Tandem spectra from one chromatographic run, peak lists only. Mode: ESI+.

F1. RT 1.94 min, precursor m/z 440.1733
peak_mz	norm. int.
158.9865	84
168.1306	113
304.1517	999
305.1538	144
440.1779	478

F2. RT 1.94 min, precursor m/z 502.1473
peak_mz	norm. int.
86.0705	31
174.9479	60
192.9641	40
210.9753	38
293.1227	39
310.9756	75
311.9785	30
320.1182	443
321.1254	81
322.1246	35
328.9888	95
329.9917	40
338.1335	76
346.0970	37
456.1394	999
457.1439	148
502.1466	182

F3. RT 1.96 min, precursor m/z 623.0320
peak_mz	norm. int.
289.9318	54
331.9473	80
351.9521	58
393.9634	159
413.9709	115
415.9672	135
455.9834	141
457.9750	44
475.9906	140
477.9855	313
478.9853	39
540.0039	784
541.0061	90
558.0156	276
623.0319	999

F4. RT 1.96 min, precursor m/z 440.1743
peak_mz	norm. int.
158.9824	56
168.1278	189
304.1528	999
305.1559	174
306.1584	51
440.1724	638

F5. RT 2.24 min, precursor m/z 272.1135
peak_mz	norm. int.
98.0723	99
112.0877	112
137.0006	999
138.0041	50
149.0754	48
155.0581	57
194.0665	61
230.0567	68

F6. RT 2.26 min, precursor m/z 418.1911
peak_mz	norm. int.
137.0011	435
138.0049	47
194.0640	999
195.0669	114
208.0806	99
265.1424	75
282.1690	136
418.1909	263

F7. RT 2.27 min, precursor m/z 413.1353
peak_mz	norm. int.
136.0395	999
137.0021	93
137.0446	39
162.0213	880
163.0222	56
194.0629	201
281.0857	420
282.0881	93
283.0895	40
328.0674	40
411.3544	33

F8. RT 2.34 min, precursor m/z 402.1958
peak_mz	norm. int.
121.0055	358
137.0013	517
138.0046	44
138.0694	50
150.0711	31
162.0709	45
177.0732	40
178.0678	759
179.0699	103
192.0836	114
194.0635	999
194.1002	39
195.0674	103
208.0808	86
249.1441	84
265.1434	62
266.1730	154
267.1775	34
282.1682	87
291.1213	35
402.1960	419

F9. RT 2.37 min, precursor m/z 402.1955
peak_mz	norm. int.
121.0049	695
121.0404	51
130.0293	54
137.0016	619
138.0048	73
138.0683	263
150.0706	89
162.0716	249
163.0557	81
176.0896	68
177.0717	170
178.0674	999
179.0700	117
192.0858	175
193.0861	47
194.0638	901
194.0981	179
195.0683	99
195.0996	68
208.0792	99
249.1473	55
265.1415	67
266.1718	157
273.1102	47
274.0944	59
282.1698	156
291.1228	79
402.1938	406

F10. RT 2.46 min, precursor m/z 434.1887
peak_mz	norm. int.
137.0011	364
151.0182	668
152.0213	42
194.0634	810
195.0662	96
208.0802	999
209.0837	143
222.0973	123
265.1406	85
279.1605	57
282.1701	156
283.1711	34
296.1854	135
414.1976	32
432.2063	745
434.1871	41

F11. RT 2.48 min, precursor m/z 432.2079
peak_mz	norm. int.
137.0014	387
151.0183	482
152.0215	42
194.0638	999
195.0671	107
208.0804	292
209.0837	41
222.0970	118
265.1421	49
279.1580	45
282.1693	64
296.1856	141
432.2073	379

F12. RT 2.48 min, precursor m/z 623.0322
peak_mz	norm. int.
289.9342	59
290.9169	41
331.9452	76
351.9522	109
393.9628	135
395.9599	38
413.9715	106
415.9657	103
455.9821	133
457.9779	42
475.9896	159
477.9859	296
540.0041	833
541.0063	97
558.0145	256
623.0315	999

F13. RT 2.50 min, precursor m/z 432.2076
peak_mz	norm. int.
137.0017	432
138.0053	38
151.0182	590
152.0225	63
194.0638	999
195.0670	130
208.0805	465
209.0818	44
222.0971	120
279.1602	48
282.1681	44
296.1843	116
297.1901	36
432.2069	397

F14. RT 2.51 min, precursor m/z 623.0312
peak_mz	norm. int.
269.9242	37
289.9330	36
331.9457	71
351.9514	68
393.9646	144
395.9590	35
413.9700	114
415.9660	106
455.9840	126
457.9763	41
475.9882	132
477.9848	290
478.9864	37
540.0035	713
541.0082	96
558.0157	231
623.0311	999

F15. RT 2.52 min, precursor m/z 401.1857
peak_mz	norm. int.
84.0163	184
106.0396	115
121.0418	204
124.0528	150
129.0430	231
130.0273	125
134.0751	95
135.0567	130
138.0692	777
150.0706	296
151.0571	122
153.0715	124
162.0710	999
163.0567	641
165.0697	101
166.0652	95
176.0877	97
177.0722	576
178.0733	121
180.0839	199
181.0682	91
194.1012	664
217.0797	147
222.0954	138
235.0939	104
245.1133	99
273.1071	140
291.1233	394

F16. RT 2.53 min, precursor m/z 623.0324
peak_mz	norm. int.
289.9327	42
331.9454	86
351.9518	74
353.9461	40
393.9634	171
413.9702	135
415.9677	120
455.9836	176
475.9888	170
477.9849	294
540.0045	821
541.0088	104
558.0144	272
623.0316	999

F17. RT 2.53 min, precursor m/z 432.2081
peak_mz	norm. int.
86.0695	34
137.0002	464
138.0054	33
151.0183	560
152.0216	33
187.0902	49
193.0828	38
194.0634	999
195.0659	99
205.1048	34
208.0793	699
209.0829	144
217.1008	53
222.0967	145
231.0371	41
265.1396	51
279.1575	86
282.1719	31
296.1848	211
297.1867	51
415.1874	34
432.2072	433

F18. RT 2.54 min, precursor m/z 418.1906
peak_mz	norm. int.
137.0016	450
177.0722	42
194.0638	999
195.0682	128
208.0806	70
229.0018	52
247.0114	162
249.0499	33
265.0249	37
265.1419	45
271.0114	45
282.1714	117
283.1737	59
418.1904	219

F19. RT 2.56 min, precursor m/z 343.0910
peak_mz	norm. int.
137.0359	44
139.0532	122
168.9918	66
179.0513	39
195.0812	55
211.0474	32
213.0268	60
221.0627	171
225.0600	40
229.0615	54
231.0380	109
232.0420	51
237.0309	90
249.0516	57
253.0908	999
254.0942	125
255.0403	74
269.0544	81
270.0588	37
273.0518	80
274.0583	39
281.0873	121
287.0692	62
297.0817	242
311.0624	103
325.0806	112
343.0904	933

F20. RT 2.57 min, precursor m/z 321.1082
peak_mz	norm. int.
100.9981	45
109.0395	42
137.0376	389
138.0417	44
139.0536	999
140.0570	104
151.0546	49
155.0504	141
165.0345	314
171.0827	212
179.0516	240
183.0466	79
207.0487	415
208.0525	40
225.0599	50
239.0763	103

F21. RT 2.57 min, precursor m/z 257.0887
peak_mz	norm. int.
91.0298	69
95.0229	80
109.0400	163
119.0247	81
137.0384	455
138.0395	68
139.0539	999
140.0584	209
155.0506	112
165.0353	314
171.0839	117
179.0498	47
207.0502	78

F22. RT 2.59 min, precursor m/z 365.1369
peak_mz	norm. int.
119.0618	120
123.0566	66
135.0575	68
137.0751	102
147.0596	172
159.0594	48
163.0556	479
165.0720	107
167.0492	62
177.0732	105
181.0672	94
187.0579	99
191.0524	999
192.0569	137
205.0696	295
206.0728	50
207.0833	72
209.0648	255
223.0816	110
227.0790	58
233.0661	549
234.0717	85
241.0920	48
251.0771	334
252.0801	75
265.0940	161
269.0890	83
283.1066	67

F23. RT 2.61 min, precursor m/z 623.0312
peak_mz	norm. int.
269.9228	38
289.9321	56
331.9441	77
351.9521	57
393.9625	158
413.9717	118
415.9662	101
455.9831	145
457.9769	45
475.9907	171
477.9855	287
478.9795	39
540.0032	775
541.0082	108
558.0157	259
623.0316	999

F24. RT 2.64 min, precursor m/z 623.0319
peak_mz	norm. int.
289.9337	48
331.9442	76
351.9524	56
373.9581	43
393.9640	182
413.9725	95
415.9659	107
455.9832	144
475.9895	160
477.9854	306
540.0046	765
541.0065	97
558.0152	286
623.0322	999

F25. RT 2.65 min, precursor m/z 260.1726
peak_mz	norm. int.
85.0012	999
86.0050	42
144.0791	66
201.0942	171
260.1716	159

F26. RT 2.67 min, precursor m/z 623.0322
peak_mz	norm. int.
289.9315	41
331.9433	65
351.9501	45
393.9631	142
413.9708	74
415.9674	68
455.9826	140
457.9776	45
475.9904	135
477.9850	281
540.0039	745
541.0073	93
558.0140	228
623.0322	999

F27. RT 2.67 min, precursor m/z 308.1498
peak_mz	norm. int.
113.0458	375
120.0572	59
137.0018	535
143.0613	30
155.0970	999
156.0985	75
172.1249	588
173.1313	32
233.0652	32

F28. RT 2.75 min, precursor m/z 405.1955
peak_mz	norm. int.
86.0699	44
130.0422	80
157.0552	275
158.0380	33
159.0941	31
173.1090	37
175.0653	32
185.0535	32
189.0008	30
203.0650	689
204.0677	114
231.0390	45
315.1576	43
343.1577	287
344.1551	33
357.0496	67
361.1737	40
369.1740	65
387.1833	999
388.1906	236
389.1905	58

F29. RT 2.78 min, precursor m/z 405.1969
peak_mz	norm. int.
86.0684	196
110.0463	50
120.0557	59
130.0410	86
146.0413	49
157.0552	319
158.0406	116
184.0617	54
185.0514	70
199.0914	49
199.1627	141
202.0610	52
203.0649	705
204.0686	176
299.0600	57
343.1580	302
361.1641	84
369.1690	84
387.1854	999
388.1906	125
405.2002	128

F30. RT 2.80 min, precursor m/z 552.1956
peak_mz	norm. int.
129.1168	31
137.0013	255
194.0628	666
195.0653	82
208.0821	125
265.1392	33
271.0113	504
272.0138	72
295.1175	37
328.0721	999
329.0743	171
330.0709	36
342.0903	66
399.1479	97
416.1737	129
552.1945	669

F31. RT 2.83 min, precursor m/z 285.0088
peak_mz	norm. int.
65.0088	35
92.0234	879
93.0249	61
108.0197	999
109.0229	45
110.0359	120
120.0311	50
129.9939	102
155.9909	999
156.9955	33
157.9879	40

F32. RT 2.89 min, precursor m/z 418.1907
peak_mz	norm. int.
110.0480	32
137.0014	268
138.0089	55
193.0747	40
194.0636	999
195.0661	208
196.0731	44
208.0804	129
265.1416	102
282.1688	227
283.1664	43
418.1935	191

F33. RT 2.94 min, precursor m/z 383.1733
peak_mz	norm. int.
106.0402	73
117.0449	92
120.0570	64
121.0417	178
135.0572	55
138.0700	163
145.0448	61
149.0732	162
162.0708	154
163.0591	86
176.0862	55
177.0722	999
178.0761	118
180.0870	85
193.0712	52
194.1005	76
229.1020	54
245.1100	66
269.1111	61
273.1084	57
285.1308	86
291.1286	70

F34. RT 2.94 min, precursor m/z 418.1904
peak_mz	norm. int.
86.0695	57
137.0009	491
137.0604	35
138.0047	46
138.0687	104
145.0437	49
162.0713	94
177.0731	55
178.0745	47
194.0630	999
195.0677	154
208.0804	63
228.0909	31
265.1407	43
273.1132	37
275.1076	30
282.1762	92
283.1651	32
284.1754	31
418.1908	246

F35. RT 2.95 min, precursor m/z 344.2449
peak_mz	norm. int.
72.0518	263
86.0688	922
94.0032	43
123.0572	66
146.0973	71
147.0960	43
157.0001	43
163.0581	45
164.0749	48
165.0720	51
185.1477	999
186.1488	124
187.0564	46
191.0526	91
211.8922	47
213.1480	73
231.1568	114

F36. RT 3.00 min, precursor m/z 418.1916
peak_mz	norm. int.
137.0019	351
138.0055	32
194.0639	999
195.0659	142
265.1392	95
282.1690	118
418.1918	233

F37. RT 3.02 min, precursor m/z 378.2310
peak_mz	norm. int.
69.0420	58
70.0359	100
86.0687	141
95.0597	62
109.0387	63
120.0570	999
121.0443	60
121.0587	64
161.1118	56
177.0367	55
180.0835	60
233.1483	81
243.0764	66
263.1227	74

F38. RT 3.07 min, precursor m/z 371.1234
peak_mz	norm. int.
168.9922	38
223.1142	45
241.0598	38
249.0963	54
259.0714	67
277.0843	43
281.1239	999
282.1277	164
283.0746	35
297.0847	44
301.0848	51
309.1200	129
325.1154	179
339.0957	78
353.1108	92
371.1230	882

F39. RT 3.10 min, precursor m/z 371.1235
peak_mz	norm. int.
168.9931	32
223.1144	38
225.0932	33
249.0937	65
253.0920	30
259.0731	47
265.0594	31
277.0815	48
281.1235	999
282.1273	140
297.0856	30
301.0862	37
303.0699	33
309.1197	145
325.1153	188
339.0965	70
353.1119	119
371.1225	848

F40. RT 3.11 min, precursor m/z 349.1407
peak_mz	norm. int.
100.9976	72
109.0764	103
119.0618	262
121.0773	63
123.0199	85
137.0742	407
147.0597	212
149.0755	54
151.0180	56
161.0755	64
165.0720	705
166.0755	80
167.0871	321
175.0573	183
179.0870	70
183.0842	94
189.0732	125
193.0683	748
194.0724	82
207.0859	176
211.0800	77
225.0976	201
235.0818	999
236.0841	137
243.1103	89
253.0942	95
267.1096	678
268.1129	87

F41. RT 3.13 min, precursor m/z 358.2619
peak_mz	norm. int.
86.0693	999
87.0760	63
135.0589	58
187.1306	59
199.1628	409
200.1696	65
225.1093	49
227.1586	72
245.1729	195

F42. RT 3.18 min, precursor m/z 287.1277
peak_mz	norm. int.
105.0438	40
115.0308	56
119.0605	36
121.0760	35
140.0273	63
142.0434	82
156.0250	50
157.0262	40
157.0487	38
158.0403	64
170.0420	160
172.0197	149
173.0236	36
174.0373	45
188.0542	88
190.0311	201
196.0254	113
198.0721	36
210.0713	33
214.0353	618
215.0361	44
232.0448	999
233.0487	158
270.0993	107

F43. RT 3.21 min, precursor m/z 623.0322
peak_mz	norm. int.
289.9323	41
331.9432	94
351.9502	63
353.9480	36
393.9623	188
413.9712	87
415.9670	122
455.9826	127
457.9796	45
475.9882	181
477.9861	327
478.9867	40
540.0038	772
541.0050	97
558.0146	270
623.0320	999

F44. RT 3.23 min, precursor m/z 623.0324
peak_mz	norm. int.
289.9323	54
331.9447	68
351.9521	53
353.9454	43
393.9632	174
413.9716	77
415.9661	93
455.9821	126
457.9784	44
475.9898	143
477.9842	272
478.9877	42
540.0042	767
541.0081	91
558.0169	227
559.0197	40
623.0320	999

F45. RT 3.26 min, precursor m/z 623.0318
peak_mz	norm. int.
269.9241	37
289.9306	57
290.9170	39
291.9271	39
331.9449	104
351.9514	43
393.9634	167
413.9714	94
415.9657	116
455.9828	137
457.9796	52
475.9887	155
477.9861	298
540.0034	736
541.0085	94
558.0155	260
623.0321	999

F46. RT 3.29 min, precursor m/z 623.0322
peak_mz	norm. int.
289.9291	58
331.9443	78
351.9523	59
393.9648	171
413.9702	99
415.9639	88
455.9835	168
457.9792	52
475.9911	145
477.9846	274
540.0032	773
541.0071	89
558.0137	241
623.0316	999

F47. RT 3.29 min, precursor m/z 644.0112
peak_mz	norm. int.
223.0798	49
243.0324	54
245.0614	999
257.0572	165
264.1385	48
275.0677	301
276.0685	53
277.0704	74
279.0580	81
286.1251	48
323.1588	52
383.2547	62
385.1365	73
439.1532	116
440.1588	236
441.1731	180
443.1590	195
445.1717	63
447.1554	53
511.1357	53
628.3139	65
644.0093	230

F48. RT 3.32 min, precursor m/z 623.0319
peak_mz	norm. int.
269.9245	37
289.9300	41
291.9261	39
331.9438	71
351.9509	55
353.9445	36
393.9638	153
413.9719	71
415.9665	95
455.9826	137
457.9776	46
475.9891	149
477.9854	314
540.0035	727
541.0078	95
558.0154	249
623.0316	999

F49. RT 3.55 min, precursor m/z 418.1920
peak_mz	norm. int.
102.0669	51
135.0952	54
137.0001	469
138.0055	60
173.0768	113
183.0961	77
194.0646	999
195.0661	153
205.1801	62
208.0815	98
261.1713	63
265.1404	79
282.1719	169
287.1490	62
418.1911	245

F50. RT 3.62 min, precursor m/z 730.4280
peak_mz	norm. int.
137.0017	42
194.0637	294
195.0681	58
206.0673	22
208.0791	17
223.0936	106
237.1088	57
251.1242	26
263.1158	19
265.1434	26
282.1690	62
417.1815	395
418.1909	555
419.1935	134
420.1932	18
506.3111	20
540.3025	49
541.3115	21
612.3274	56
613.3305	26
694.4014	19
712.4121	30
713.4185	28
728.4077	19
730.4294	999

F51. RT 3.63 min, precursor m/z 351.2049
peak_mz	norm. int.
175.0875	42
199.0447	40
236.9613	40
247.0721	44
285.0960	39
341.1976	51
349.1841	82
351.2038	999

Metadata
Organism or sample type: Ramaria velocimutans
Acquired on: impact HD
Setting: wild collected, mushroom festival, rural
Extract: methanol
Material: mushroom fruiting body tissue
Data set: Mount Pisgah Mushrooms 2019 Samples
Accession: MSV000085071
